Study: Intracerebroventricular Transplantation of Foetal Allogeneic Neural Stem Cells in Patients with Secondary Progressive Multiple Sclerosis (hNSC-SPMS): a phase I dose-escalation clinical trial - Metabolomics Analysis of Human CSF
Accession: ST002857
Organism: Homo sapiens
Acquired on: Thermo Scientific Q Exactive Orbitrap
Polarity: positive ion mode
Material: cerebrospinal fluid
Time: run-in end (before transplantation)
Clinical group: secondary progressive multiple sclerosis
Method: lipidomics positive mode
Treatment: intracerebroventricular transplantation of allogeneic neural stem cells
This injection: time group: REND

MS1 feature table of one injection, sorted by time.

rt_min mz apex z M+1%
2.55 261.1485 6.8e4 - -
2.55 507.0664 4.7e4 - -
2.55 491.0347 4.5e4 - -
2.55 190.0499 4.1e4 - -
2.55 526.0947 3.7e4 - -
2.55 464.3732 3.4e4 - -
2.55 404.9932 2.6e4 - -
2.55 319.2994 2.2e4 - -
2.55 452.3948 1.8e4 - -
2.55 331.2842 1.7e4 - -
2.57 707.1683 2.0e5 1 64
2.57 667.1762 1.1e5 - -
2.57 723.1424 8.3e4 1 69
2.57 436.3421 8.0e4 1 27
2.57 668.1769 7.7e4 1 59
2.57 259.1905 7.0e4 - -
2.57 685.1859 4.7e4 1 70
2.57 495.2697 4.3e4 - -
2.57 730.2455 4.2e4 - -
2.57 492.4049 4.1e4 - -
2.57 273.1673 2.4e4 - -
2.57 241.2163 2.2e4 - -
2.57 496.4207 1.6e4 - -
2.59 692.1383 1.4e5 - -
2.59 393.2980 7.4e4 - -
2.59 344.9852 3.2e4 - -
2.59 277.1759 1.9e4 - -
2.59 512.4161 1.5e4 - -
2.63 521.1178 1.9e4 - -
2.63 128.1072 1.5e4 - -
2.65 688.1603 8.1e4 1 71
2.65 312.3261 4.6e4 - -
2.68 683.2368 1.6e5 1 56
2.68 321.3153 1.2e5 1 19
2.68 473.2649 5.5e4 - -
2.68 669.1550 3.5e4 - -
2.68 396.3948 2.7e4 - -
2.68 136.7345 2.1e4 - -
2.68 595.1574 1.9e4 - -
2.68 672.2430 1.4e4 - -
